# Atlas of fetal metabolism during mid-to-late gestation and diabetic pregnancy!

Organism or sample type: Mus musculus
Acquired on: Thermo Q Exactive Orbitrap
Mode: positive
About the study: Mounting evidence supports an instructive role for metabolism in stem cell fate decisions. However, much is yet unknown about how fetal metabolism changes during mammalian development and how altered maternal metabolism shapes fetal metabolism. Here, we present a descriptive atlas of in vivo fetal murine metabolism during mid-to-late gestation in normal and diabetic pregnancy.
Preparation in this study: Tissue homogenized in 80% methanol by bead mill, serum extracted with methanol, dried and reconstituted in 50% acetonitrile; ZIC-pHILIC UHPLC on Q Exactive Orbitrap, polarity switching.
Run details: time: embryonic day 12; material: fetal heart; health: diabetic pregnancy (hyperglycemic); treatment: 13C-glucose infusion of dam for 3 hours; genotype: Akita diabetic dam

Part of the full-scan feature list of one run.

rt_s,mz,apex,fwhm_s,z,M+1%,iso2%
886,232.1904,4.4e3,34,-,-,-
890,417.8645,1.6e4,21,-,-,-
890,439.8468,1.3e4,21,-,-,-
890,444.8016,6.9e3,17,-,-,-
890,220.9248,6.9e3,283,-,-,-
890,279.0927,5.9e3,41,-,-,-
890,399.1434,5.1e3,102,-,-,-
890,178.9028,5.1e3,130,-,-,-
893,212.0117,2.8e4,30,-,-,-
893,255.2314,5.3e3,123,-,-,-
893,447.3456,4.8e3,100,-,-,-
893,227.2000,4.7e3,41,-,-,-
896,136.9461,3.9e3,31,-,-,-
900,245.1492,4.5e3,127,-,-,-
903,212.1396,1.4e4,21,-,-,-
907,212.1787,3.0e4,48,-,-,-
910,234.0893,4.4e3,72,-,-,-
910,187.1439,4.3e3,24,-,-,-
910,137.0248,4.3e3,89,-,-,-
910,261.1591,4.0e3,20,-,-,-
913,212.0613,7.7e4,223,-,-,-
913,212.1167,2.0e4,48,-,-,-
913,212.0689,1.1e4,72,-,-,-
913,124.0412,9.7e3,127,-,-,-
913,223.9859,6.0e3,157,-,-,-
913,230.1745,4.9e3,120,-,-,-
913,234.0369,4.5e3,31,-,-,-
917,212.0137,3.0e4,48,-,-,-
917,156.9904,9.1e3,293,-,-,-
917,153.0505,4.6e3,62,-,-,-
917,244.2266,4.4e3,31,-,-,-
917,138.0548,4.3e3,24,-,-,-
921,239.9319,1.0e4,306,-,-,-
921,261.9453,9.4e3,290,-,-,-
921,238.8979,5.9e3,123,-,-,-
921,207.0591,4.8e3,55,-,-,-
921,276.0921,4.6e3,24,-,-,-
921,325.9598,4.2e3,31,-,-,-
921,152.0704,4.1e3,14,-,-,-
924,212.0579,5.8e4,99,-,-,-
924,199.9898,6.1e3,158,-,-,-
924,272.0324,5.3e3,78,-,-,-
924,213.1118,4.2e3,44,-,-,-
927,375.9367,4.8e3,45,-,-,-
927,227.1384,4.8e3,48,-,-,-
931,212.1756,3.8e4,38,-,-,-
931,202.0683,9.7e3,239,-,-,-
931,220.1326,5.1e3,72,-,-,-
934,212.0746,2.3e4,65,-,-,-
934,145.1082,2.0e4,34,-,-,-
934,209.0689,1.5e4,260,-,-,-
934,275.0577,4.5e3,41,-,-,-
938,275.0904,2.9e4,306,-,-,-
938,212.1175,1.9e4,48,-,-,-
938,223.9540,1.3e4,296,-,-,-
938,331.0014,5.0e3,82,-,-,-
938,115.0949,4.9e3,72,-,-,-
941,346.9812,5.4e3,140,-,-,-
941,176.1279,4.0e3,37,-,-,-
944,212.0636,4.7e4,31,-,-,-
944,290.0340,2.6e4,310,-,-,-
944,118.1004,7.4e3,407,-,-,-
944,240.9976,5.9e3,181,-,-,-
944,276.0537,5.1e3,30,-,-,-
944,188.0268,4.7e3,41,-,-,-
948,104.0821,1.5e4,48,-,-,-
948,271.0898,8.4e3,246,-,-,-
948,118.0502,5.6e3,72,-,-,-
948,325.9598,5.0e3,44,-,-,-
948,100.0397,4.9e3,48,-,-,-
948,376.0168,4.6e3,62,-,-,-
951,212.9855,5.6e3,69,-,-,-
951,159.1014,4.9e3,79,-,-,-
955,274.0564,2.9e4,306,-,-,-
958,120.1020,1.1e4,194,-,-,-
958,251.9776,1.0e4,191,-,-,-
958,124.0411,8.3e3,58,-,-,-
958,130.0975,6.7e3,51,-,-,-
958,195.9742,6.2e3,307,-,-,-
958,84.0813,5.3e3,48,-,-,-
958,279.0926,5.0e3,30,-,-,-
958,82.0142,5.0e3,58,-,-,-
958,155.9900,4.0e3,27,-,-,-
961,96.9577,1.5e4,326,-,-,-
965,122.0064,3.9e4,323,-,-,-
965,212.0102,2.9e4,30,-,-,-
968,244.9023,4.6e3,24,-,-,-
972,304.9361,8.5e3,300,-,-,-
972,222.9459,7.9e3,174,-,-,-
972,330.2013,7.2e3,303,-,-,-
972,212.3417,5.4e3,65,-,-,-
972,234.0645,4.5e3,260,-,-,-
975,300.1940,5.5e3,64,-,-,-
975,94.0656,4.9e3,27,-,-,-
975,118.0820,4.6e3,201,-,-,-
978,212.1149,2.3e4,30,-,-,-
978,212.1366,2.3e4,178,-,-,-
978,372.0326,5.1e3,116,-,-,-
982,253.9663,5.1e3,85,-,-,-
985,162.0704,8.7e3,221,-,-,-
